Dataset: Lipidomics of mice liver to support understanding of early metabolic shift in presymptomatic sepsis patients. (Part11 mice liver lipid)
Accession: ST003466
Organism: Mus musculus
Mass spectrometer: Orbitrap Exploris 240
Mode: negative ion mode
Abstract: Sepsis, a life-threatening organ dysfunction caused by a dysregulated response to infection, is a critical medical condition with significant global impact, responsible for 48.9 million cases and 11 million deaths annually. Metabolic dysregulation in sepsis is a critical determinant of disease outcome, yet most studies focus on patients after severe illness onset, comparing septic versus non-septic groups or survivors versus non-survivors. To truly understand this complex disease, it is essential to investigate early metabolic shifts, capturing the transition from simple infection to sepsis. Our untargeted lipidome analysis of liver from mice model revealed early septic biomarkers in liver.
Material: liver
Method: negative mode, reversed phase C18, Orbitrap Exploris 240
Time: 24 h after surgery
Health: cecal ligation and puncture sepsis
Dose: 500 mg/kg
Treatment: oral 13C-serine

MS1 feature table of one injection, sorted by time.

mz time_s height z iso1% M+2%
866.071 364 6.6e4 - - -
203.978 364 6.2e4 - - -
980.518 365 2.5e5 1 69 23
611.132 365 2.4e5 - - -
868.531 365 2.0e5 1 65 -
986.533 365 1.7e5 1 55 -
746.168 365 1.6e5 1 75 -
922.483 365 1.1e5 - - -
955.506 365 1.0e5 - - -
465.247 365 8.3e4 - - -
864.070 365 7.9e4 - - -
1023.491 365 7.4e4 - - -
535.289 365 6.5e4 - - -
867.551 365 6.3e4 - - -
203.074 365 2.0e5 - - -
936.521 365 1.0e5 - - -
960.520 365 7.7e4 1 72 -
852.512 365 5.9e4 - - -
736.492 366 3.5e5 - - -
203.087 366 3.1e5 - - -
1019.084 366 1.8e5 - - -
814.516 366 1.3e5 - - -
613.131 366 9.7e4 - - -
934.521 366 9.3e4 - - -
803.554 366 8.2e4 - - -
277.184 366 5.6e4 - - -
201.071 366 1.5e5 - - -
820.513 366 1.2e5 - - -
821.517 366 1.0e5 - - -
1026.115 366 8.9e4 - - -
632.817 366 7.6e4 - - -
365.884 366 6.9e4 - - -
999.098 366 6.6e4 - - -
241.056 367 2.8e5 - - -
903.212 367 2.6e5 1 71 -
921.181 367 2.6e5 1 87 51
225.025 367 1.6e5 - - -
883.212 367 1.3e5 - - -
954.175 367 1.0e5 3 169 -
1039.206 367 9.7e4 1 71 -
790.516 367 9.0e4 - - -
1104.142 367 7.6e4 - - -
227.494 367 7.3e4 - - -
1015.165 368 2.1e5 1 78 78
1016.087 368 1.9e5 1 96 -
737.495 368 1.8e5 1 39 -
862.560 368 1.8e5 1 49 -
859.534 368 1.7e5 1 62 -
1005.094 368 1.7e5 1 68 52
297.047 368 1.7e5 - - -
387.097 368 1.5e5 - - -
960.152 368 1.4e5 - - -
1003.092 368 1.3e5 1 96 -
963.191 368 8.6e4 - - -
1105.142 368 8.6e4 - - -
1028.113 368 7.3e4 - - -
974.098 368 7.3e4 - - -
975.099 368 7.2e4 - - -
945.203 368 3.0e5 1 83 -
981.077 368 2.7e5 1 64 -
1018.083 368 2.6e5 - - -
991.188 368 2.4e5 1 87 73
980.078 368 2.0e5 - - -
224.028 368 1.9e5 - - -
972.099 368 1.8e5 - - -
993.049 368 1.7e5 - - -
1020.082 368 1.4e5 - - -
991.103 368 1.4e5 1 45 -
961.152 368 1.3e5 - - -
954.078 368 1.2e5 - - -
989.207 368 1.0e5 1 88 -
989.108 368 9.7e4 - - -
964.193 368 8.9e4 1 87 -
965.110 368 7.4e4 - - -
384.875 368 7.1e4 - - -
921.107 368 6.6e4 - - -
940.153 368 6.4e4 - - -
1010.112 368 5.8e4 - - -
1000.159 369 2.3e5 1 40 -
919.183 369 2.0e5 1 83 -
876.574 369 1.7e5 1 66 -
1002.091 369 1.2e5 - - -
932.135 369 8.4e4 - - -
1001.093 369 6.9e4 - - -
813.490 369 5.6e4 - - -
962.151 370 1.6e5 - - -
960.146 370 1.2e5 - - -
828.480 370 9.4e4 - - -
1018.160 370 8.1e4 1 64 -
289.938 370 5.8e4 - - -
979.078 370 2.4e5 - - -
992.048 370 2.1e5 - - -
963.069 370 1.5e5 - - -
955.079 370 8.6e4 - - -
808.513 375 1.8e5 1 52 31
769.148 375 6.9e4 1 57 -
753.541 375 6.0e4 - - -
771.518 376 1.9e5 1 46 -
203.074 376 8.9e4 - - -
203.087 376 2.1e5 - - -
771.147 376 1.4e5 1 72 69
502.137 376 1.3e5 1 26 -
755.174 376 1.3e5 1 75 -
743.154 376 9.7e4 1 74 -
828.095 377 2.3e5 1 60 53
910.521 377 1.3e5 - - -
611.133 377 1.2e5 1 58 46
742.155 377 1.1e5 - - -
1086.475 377 1.1e5 1 57 -
1093.497 377 1.1e5 1 48 -
849.123 377 8.5e4 1 50 54
1014.479 377 7.5e4 1 71 67
768.189 377 7.1e4 1 51 -
1031.530 377 6.9e4 - - -
857.057 377 6.0e4 - - -
1030.458 377 5.7e4 1 72 -
204.974 378 2.3e5 - - -
521.082 378 2.0e5 1 53 26
254.957 378 1.8e5 - - -
313.054 378 8.7e4 - - -
946.493 378 8.4e4 1 69 56
1154.462 378 8.1e4 1 72 -
978.507 378 7.8e4 1 76 -
246.965 378 6.8e4 - - -
1082.465 378 6.5e4 - - -
1008.525 378 6.4e4 1 55 -
225.002 378 6.1e4 - - -
271.921 378 5.8e4 - - -
253.960 378 5.7e4 - - -
843.549 378 1.2e5 - - -
940.538 378 1.0e5 1 69 -
952.506 378 9.8e4 1 51 41
608.331 378 9.1e4 - - -
939.521 378 7.6e4 - - -
773.068 378 6.6e4 - - -
960.536 378 6.4e4 - - -
203.978 378 6.1e4 - - -
348.984 378 6.0e4 - - -
816.482 378 5.7e4 - - -
1046.495 378 5.6e4 - - -
962.534 379 3.1e5 1 39 22
252.996 379 2.1e5 - - -
878.522 379 1.9e5 1 50 -
884.518 379 1.6e5 1 40 39
933.126 379 1.3e5 1 65 58
504.135 379 9.7e4 - - -
894.156 379 9.6e4 1 70 -
465.247 379 8.9e4 - - -
492.109 379 8.1e4 - - -
222.985 379 7.6e4 - - -
1160.481 379 7.1e4 1 56 -
211.949 379 6.9e4 - - -
1222.449 379 6.0e4 1 95 -
535.289 379 5.9e4 - - -
816.531 380 3.0e5 1 55 47
812.545 380 1.9e5 1 51 -
817.157 380 1.8e5 1 73 80
1092.493 380 1.5e5 - - -
911.530 380 9.0e4 - - -
893.156 380 8.6e4 - - -
1030.522 380 8.5e4 - - -
727.107 380 8.3e4 1 66 -
263.889 380 7.2e4 - - -
300.003 380 6.1e4 - - -
205.840 380 2.8e5 - - -
239.949 380 1.2e5 - - -
844.552 380 7.0e4 - - -
512.166 380 6.6e4 - - -
223.840 380 6.5e4 - - -
931.146 380 6.1e4 1 67 -
241.946 380 5.7e4 - - -
313.968 380 5.7e4 - - -
207.837 381 2.6e5 - - -
303.939 382 7.1e4 - - -
712.492 383 1.7e5 1 40 15
299.866 383 5.8e4 - - -
242.898 387 6.8e4 - - -
219.892 387 5.9e4 - - -
220.814 388 7.4e4 - - -
733.481 389 2.0e5 - - -
830.494 389 1.5e5 1 63 -
892.464 389 1.1e5 1 41 -
218.817 389 8.7e4 - - -
897.549 389 8.2e4 - - -
869.553 389 6.6e4 - - -
773.532 390 9.8e4 - - -
494.106 390 9.0e4 - - -
812.116 390 7.5e4 - - -
866.449 390 6.8e4 - - -
566.835 390 6.5e4 - - -
771.146 391 3.2e5 1 74 63
841.071 391 1.6e5 1 58 43
743.154 391 1.6e5 - - -
868.047 391 1.5e5 1 55 104
754.177 391 1.2e5 - - -
876.574 391 1.1e5 - - -
855.057 391 1.0e5 1 69 -
554.869 391 9.4e4 - - -
796.513 391 8.0e4 - - -
753.507 391 7.2e4 - - -
768.188 391 7.0e4 - - -
812.524 391 6.0e4 - - -
560.819 391 5.6e4 - - -
849.122 391 2.0e5 1 71 67
742.155 391 1.7e5 - - -
744.152 391 1.7e5 - - -
816.069 391 1.3e5 1 76 -
203.082 391 1.2e5 - - -
804.479 391 1.2e5 - - -
808.533 391 1.1e5 - - -
879.077 391 9.8e4 1 67 -
775.140 391 9.6e4 - - -
774.506 391 8.7e4 1 67 -
831.045 391 8.1e4 1 77 -
766.095 391 7.3e4 - - -
854.056 391 5.6e4 - - -
661.109 392 1.3e5 - - -
553.233 392 8.5e4 - - -
700.804 392 8.3e4 - - -
852.565 392 7.9e4 - - -
586.820 392 7.0e4 - - -
204.957 392 6.5e4 - - -
492.898 392 5.8e4 - - -
203.087 393 2.6e5 - - -
521.082 393 2.6e5 1 52 31
594.186 393 1.5e5 - - -
203.074 393 1.4e5 - - -
843.148 393 1.1e5 - - -
842.147 393 1.1e5 - - -
734.484 393 1.1e5 - - -
878.076 393 1.1e5 - - -
857.056 393 1.0e5 - - -
555.228 393 9.2e4 - - -
706.820 393 8.3e4 - - -
592.837 393 7.1e4 - - -
394.891 393 6.3e4 - - -
299.919 393 6.0e4 - - -
227.496 393 5.9e4 - - -
212.929 393 5.7e4 - - -
469.781 393 2.1e5 - - -
365.884 393 1.1e5 - - -
489.828 393 1.1e5 - - -
826.100 393 1.0e5 - - -
567.088 393 8.4e4 - - -
231.871 393 8.3e4 - - -
930.501 394 1.0e5 - - -
857.531 394 8.7e4 - - -
418.894 394 8.5e4 - - -
868.531 395 1.6e5 1 45 -
498.847 395 7.8e4 - - -
838.560 395 6.9e4 - - -
589.200 395 6.5e4 - - -
897.154 395 6.4e4 - - -
259.934 395 6.0e4 - - -
856.531 395 8.8e4 - - -
272.959 395 6.1e4 - - -
291.200 395 5.9e4 - - -
217.866 396 2.7e5 - - -
566.247 396 1.9e5 1 30 -
352.853 396 1.8e5 - - -
590.197 396 1.7e5 1 54 93
252.927 396 1.6e5 - - -
343.994 396 1.5e5 - - -
241.946 396 1.4e5 - - -
231.918 396 1.4e5 - - -
225.798 396 1.3e5 - - -
228.846 396 9.8e4 - - -
308.907 396 9.6e4 - - -
626.202 396 8.5e4 - - -
227.796 396 8.1e4 - - -
429.876 396 8.0e4 - - -
304.870 396 7.4e4 - - -
366.909 396 6.6e4 - - -
238.875 396 5.7e4 - - -
421.226 397 2.8e5 - - -
544.194 397 2.0e5 1 33 -
229.920 397 2.0e5 - - -
248.849 397 1.5e5 - - -
560.211 397 1.5e5 - - -
624.205 397 1.5e5 - - -
226.966 397 1.4e5 - - -
420.841 397 1.3e5 - - -
246.852 397 1.2e5 - - -
638.834 397 1.2e5 - - -
554.222 397 1.1e5 - - -
361.889 397 1.0e5 - - -
307.937 397 9.4e4 - - -
670.195 397 9.2e4 - - -
250.847 397 8.7e4 - - -
230.843 397 7.1e4 - - -
790.513 397 6.9e4 - - -
216.781 397 6.9e4 - - -
530.240 397 6.8e4 - - -
305.917 397 6.8e4 - - -
367.906 397 6.7e4 - - -
320.886 397 6.7e4 - - -
293.884 397 6.6e4 - - -
561.226 397 6.4e4 - - -
672.193 397 6.1e4 - - -
235.827 397 6.0e4 - - -
618.786 397 5.6e4 - - -
610.254 397 1.7e5 1 52 37
486.279 397 1.6e5 1 34 -
485.272 397 1.5e5 - - -
599.229 397 1.3e5 - - -
530.270 397 1.3e5 1 46 -
579.224 397 1.1e5 - - -
529.238 397 8.7e4 - - -
529.279 397 8.1e4 - - -
573.189 397 7.8e4 - - -
378.858 397 7.7e4 - - -
391.887 397 6.7e4 - - -
549.234 397 6.6e4 - - -
623.232 397 5.8e4 - - -
931.678 398 2.6e5 1 54 19
887.671 398 2.5e5 1 62 -
514.276 398 1.6e5 - - -
576.863 398 1.4e5 - - -
531.238 398 1.3e5 - - -
297.153 398 1.3e5 - - -
519.327 398 1.3e5 1 23 -
561.374 398 9.0e4 1 36 -
545.233 398 8.9e4 - - -
446.845 398 8.6e4 - - -
528.237 398 8.0e4 - - -
541.234 398 7.9e4 - - -
486.882 398 7.2e4 - - -
322.887 398 7.1e4 - - -
525.239 398 6.9e4 - - -
514.833 398 6.9e4 - - -
504.247 398 6.5e4 - - -
294.954 398 6.3e4 - - -
296.882 398 6.2e4 - - -
632.817 398 6.0e4 - - -
563.227 398 5.8e4 - - -
563.334 399 2.6e5 1 32 32
545.347 399 2.2e5 1 30 -
248.960 399 2.0e5 - - -
531.350 399 1.4e5 1 32 -
446.906 399 9.7e4 - - -
544.350 399 8.5e4 - - -
605.381 399 8.2e4 - - -
575.357 399 8.0e4 - - -
514.893 399 7.4e4 - - -
524.850 399 7.2e4 - - -
289.938 399 7.1e4 - - -
422.229 399 6.2e4 - - -
644.850 399 5.9e4 - - -
246.965 399 8.7e4 - - -
764.555 399 6.2e4 - - -
352.854 400 2.4e5 - - -
231.932 400 2.1e5 - - -
227.894 400 1.7e5 - - -
229.874 400 1.7e5 - - -
239.903 400 1.4e5 - - -
205.988 400 1.3e5 - - -
274.960 400 1.1e5 - - -
482.811 400 8.8e4 - - -
737.536 401 1.6e5 1 47 37
945.511 401 1.3e5 1 49 -
512.166 401 1.0e5 - - -
805.524 401 6.5e4 - - -
1013.494 401 6.1e4 - - -
877.523 401 2.1e5 1 82 -
883.539 401 1.3e5 1 41 41
1246.449 401 8.2e4 1 67 -
992.488 401 8.1e4 - - -
1007.483 401 7.3e4 - - -
1126.450 401 7.1e4 - - -
254.957 401 6.9e4 - - -
1106.469 401 6.9e4 - - -
257.955 401 6.8e4 - - -
258.952 401 5.7e4 - - -
1122.444 401 5.7e4 - - -
1178.463 402 1.5e5 1 74 -
492.361 402 1.3e5 - - -
1040.479 402 1.0e5 - - -
449.312 402 9.9e4 - - -
910.512 402 9.8e4 - - -
764.514 402 8.0e4 - - -
799.527 402 7.8e4 - - -
1055.534 403 1.9e5 - - -
939.160 403 1.8e5 1 86 63
972.490 403 1.2e5 - - -
993.493 403 1.0e5 1 58 -
1132.466 403 7.5e4 1 110 -
1110.476 403 2.6e5 1 64 -
1041.485 403 1.9e5 - - -
203.074 403 1.8e5 - - -
988.542 403 1.8e5 1 22 -
727.107 403 1.7e5 - - -
1032.528 403 1.5e5 1 59 -
1000.490 403 1.3e5 - - -
1054.457 403 8.1e4 - - -
834.528 403 6.3e4 - - -
713.495 403 6.0e4 - - -
879.213 404 7.7e4 - - -
817.157 405 3.5e5 1 61 64
863.537 405 1.3e5 - - -
1064.480 405 1.2e5 - - -
